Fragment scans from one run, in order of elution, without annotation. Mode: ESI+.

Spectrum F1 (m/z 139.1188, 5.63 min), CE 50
> mz 92.1101 intens 999
> mz 74.0866 intens 155
> mz 47.0532 intens 92
> mz 139.1196 intens 34
> mz 44.0486 intens 27

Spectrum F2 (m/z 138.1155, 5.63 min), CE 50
> mz 91.1069 intens 999
> mz 92.1102 intens 556
> mz 91.1134 intens 226
> mz 73.0834 intens 162
> mz 74.0867 intens 132
> mz 47.0532 intens 58

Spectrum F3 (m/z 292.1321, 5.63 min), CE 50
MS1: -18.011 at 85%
> mz 60.0807 intens 999
> mz 69.9735 intens 903
> mz 50.4873 intens 853
> mz 94.2768 intens 850
> mz 90.2808 intens 802
> mz 82.1763 intens 765
> mz 61.3609 intens 729
> mz 69.5076 intens 724

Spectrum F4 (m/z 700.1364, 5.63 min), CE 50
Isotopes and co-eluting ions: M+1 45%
> mz 158.7500 intens 999
> mz 84.2096 intens 917
> mz 439.6362 intens 874
> mz 285.3963 intens 805
> mz 275.6842 intens 803

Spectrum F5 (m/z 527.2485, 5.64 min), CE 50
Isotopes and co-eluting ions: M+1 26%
> mz 237.1223 intens 999
> mz 120.0812 intens 583
> mz 273.8047 intens 506
> mz 294.9167 intens 485
> mz 80.9818 intens 477

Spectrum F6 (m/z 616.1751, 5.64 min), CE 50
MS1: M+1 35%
> mz 616.1759 intens 999
> mz 557.1628 intens 797
> mz 498.1497 intens 784
> mz 497.1418 intens 481
> mz 483.1257 intens 154
> mz 482.1184 intens 83
> mz 468.1024 intens 53
> mz 496.1343 intens 41
> mz 467.0936 intens 30
> mz 481.1103 intens 28
> mz 484.1317 intens 19
> mz 471.1264 intens 19
> mz 470.1190 intens 17

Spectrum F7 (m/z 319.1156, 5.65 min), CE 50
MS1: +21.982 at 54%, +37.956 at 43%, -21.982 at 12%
> mz 207.0397 intens 999
> mz 111.9593 intens 934
> mz 302.3515 intens 887
> mz 66.0013 intens 833
> mz 98.0938 intens 798
> mz 164.9596 intens 787
> mz 163.2064 intens 785
> mz 171.8143 intens 783
> mz 224.0677 intens 782
> mz 155.9388 intens 769
> mz 186.7774 intens 759
> mz 256.2825 intens 759
> mz 56.9835 intens 759
> mz 237.2350 intens 756

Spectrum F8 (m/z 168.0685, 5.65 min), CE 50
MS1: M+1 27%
> mz 168.0690 intens 999
> mz 123.0107 intens 244
> mz 150.0545 intens 215
> mz 159.8231 intens 178
> mz 44.0202 intens 170

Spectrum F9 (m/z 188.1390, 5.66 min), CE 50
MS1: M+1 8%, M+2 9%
> mz 61.6487 intens 999
> mz 173.7252 intens 996
> mz 71.2431 intens 955
> mz 138.3351 intens 924
> mz 164.5622 intens 890

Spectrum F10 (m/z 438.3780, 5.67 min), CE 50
> mz 89.0592 intens 999
> mz 63.5776 intens 927
> mz 76.6051 intens 852
> mz 332.6593 intens 804
> mz 240.6599 intens 754

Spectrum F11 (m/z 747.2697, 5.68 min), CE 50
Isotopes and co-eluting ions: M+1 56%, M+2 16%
> mz 616.1757 intens 999
> mz 557.1629 intens 862
> mz 498.1491 intens 570
> mz 497.1424 intens 338
> mz 483.1256 intens 136
> mz 616.3029 intens 55
> mz 482.1131 intens 43
> mz 468.0998 intens 42
> mz 498.2365 intens 38
> mz 498.0579 intens 35
> mz 557.2734 intens 33
> mz 420.8893 intens 27
> mz 189.9492 intens 24
> mz 187.9997 intens 22

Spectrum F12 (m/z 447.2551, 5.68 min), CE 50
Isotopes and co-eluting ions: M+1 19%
> mz 226.1121 intens 999
> mz 249.2961 intens 713
> mz 65.9890 intens 634
> mz 139.0073 intens 568
> mz 242.8202 intens 553

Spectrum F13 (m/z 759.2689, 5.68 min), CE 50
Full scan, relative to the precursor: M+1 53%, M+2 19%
> mz 616.1747 intens 999
> mz 557.1625 intens 796
> mz 498.1486 intens 544
> mz 497.1415 intens 289
> mz 483.1290 intens 98
> mz 705.9666 intens 48
> mz 654.3438 intens 44
> mz 656.2992 intens 44
> mz 316.9866 intens 42
> mz 441.4430 intens 40
> mz 110.8957 intens 35

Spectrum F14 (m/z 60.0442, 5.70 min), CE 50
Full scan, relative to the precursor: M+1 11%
> mz 60.0443 intens 999
> mz 43.0178 intens 360
> mz 42.0337 intens 25

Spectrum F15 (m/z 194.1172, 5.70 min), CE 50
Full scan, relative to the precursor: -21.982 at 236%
> mz 135.0437 intens 999
> mz 194.1179 intens 546
> mz 58.0651 intens 265
> mz 122.7787 intens 176
> mz 55.2299 intens 139
> mz 116.6820 intens 134
> mz 53.6247 intens 133
> mz 117.2847 intens 129

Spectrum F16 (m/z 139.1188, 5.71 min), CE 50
> mz 92.1101 intens 999
> mz 74.0865 intens 163
> mz 47.0531 intens 92
> mz 139.1204 intens 42
> mz 44.0486 intens 26

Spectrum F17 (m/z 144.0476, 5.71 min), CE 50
> mz 58.0650 intens 999
> mz 84.0806 intens 766
> mz 102.0549 intens 124

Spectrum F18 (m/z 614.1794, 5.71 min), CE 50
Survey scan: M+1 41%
> mz 614.1794 intens 999
> mz 496.1561 intens 845
> mz 555.1679 intens 791
> mz 495.1456 intens 571
> mz 481.1293 intens 139
> mz 264.2086 intens 100

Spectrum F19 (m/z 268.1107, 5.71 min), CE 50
> mz 136.0622 intens 999
> mz 122.0714 intens 667
> mz 67.0157 intens 395
> mz 258.7510 intens 376

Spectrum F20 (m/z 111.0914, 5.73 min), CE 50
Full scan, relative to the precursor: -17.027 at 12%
> mz 111.0915 intens 999
> mz 70.0651 intens 184

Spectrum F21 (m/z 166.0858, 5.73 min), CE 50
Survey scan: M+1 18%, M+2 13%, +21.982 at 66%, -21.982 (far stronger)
> mz 166.0837 intens 999
> mz 120.0805 intens 751
> mz 95.9650 intens 106
> mz 79.8923 intens 102

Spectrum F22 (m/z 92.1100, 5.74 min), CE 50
> mz 92.1100 intens 999
> mz 47.0530 intens 801
> mz 74.0866 intens 647
> mz 44.0486 intens 183

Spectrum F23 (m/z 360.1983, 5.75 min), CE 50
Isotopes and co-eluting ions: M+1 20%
> mz 84.0443 intens 999
> mz 347.4419 intens 708
> mz 50.0023 intens 574

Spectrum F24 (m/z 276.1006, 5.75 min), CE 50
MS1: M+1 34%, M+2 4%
> mz 200.0852 intens 999
> mz 141.0117 intens 449
> mz 58.0651 intens 237
> mz 60.0807 intens 114
> mz 59.0729 intens 106

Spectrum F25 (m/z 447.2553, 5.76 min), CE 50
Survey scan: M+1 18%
> mz 82.3071 intens 999
> mz 119.5868 intens 969
> mz 251.0825 intens 955
> mz 70.1768 intens 906

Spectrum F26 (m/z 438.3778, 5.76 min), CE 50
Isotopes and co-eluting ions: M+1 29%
> mz 225.2637 intens 999
> mz 122.0803 intens 878
> mz 404.9399 intens 868
> mz 221.2431 intens 859

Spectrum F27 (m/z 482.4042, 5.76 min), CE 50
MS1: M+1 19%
> mz 180.0267 intens 999
> mz 146.9690 intens 830
> mz 109.9504 intens 777
> mz 133.0853 intens 760
> mz 226.0506 intens 745
> mz 184.1816 intens 721
> mz 69.9411 intens 719
> mz 184.2033 intens 715
> mz 154.1824 intens 707
> mz 460.3303 intens 702
> mz 191.8805 intens 700

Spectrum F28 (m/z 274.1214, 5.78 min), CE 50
> mz 243.9682 intens 999
> mz 56.0409 intens 988
> mz 190.9143 intens 987
> mz 135.1575 intens 969

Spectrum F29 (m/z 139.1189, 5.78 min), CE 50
> mz 92.1101 intens 999
> mz 139.1228 intens 202
> mz 74.0866 intens 163
> mz 47.0532 intens 92
> mz 121.0397 intens 48

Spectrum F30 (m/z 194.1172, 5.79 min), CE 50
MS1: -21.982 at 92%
> mz 135.0439 intens 999
> mz 194.1169 intens 513
> mz 58.0652 intens 286
> mz 107.0493 intens 240
> mz 56.0594 intens 69

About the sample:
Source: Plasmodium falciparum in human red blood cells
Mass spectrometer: Thermo Orbitrap Exploris 240
Time: 12 h
Dose: 41 µM
Strain: PfD7-GFP
Material: red blood cells
Health: infected
Sample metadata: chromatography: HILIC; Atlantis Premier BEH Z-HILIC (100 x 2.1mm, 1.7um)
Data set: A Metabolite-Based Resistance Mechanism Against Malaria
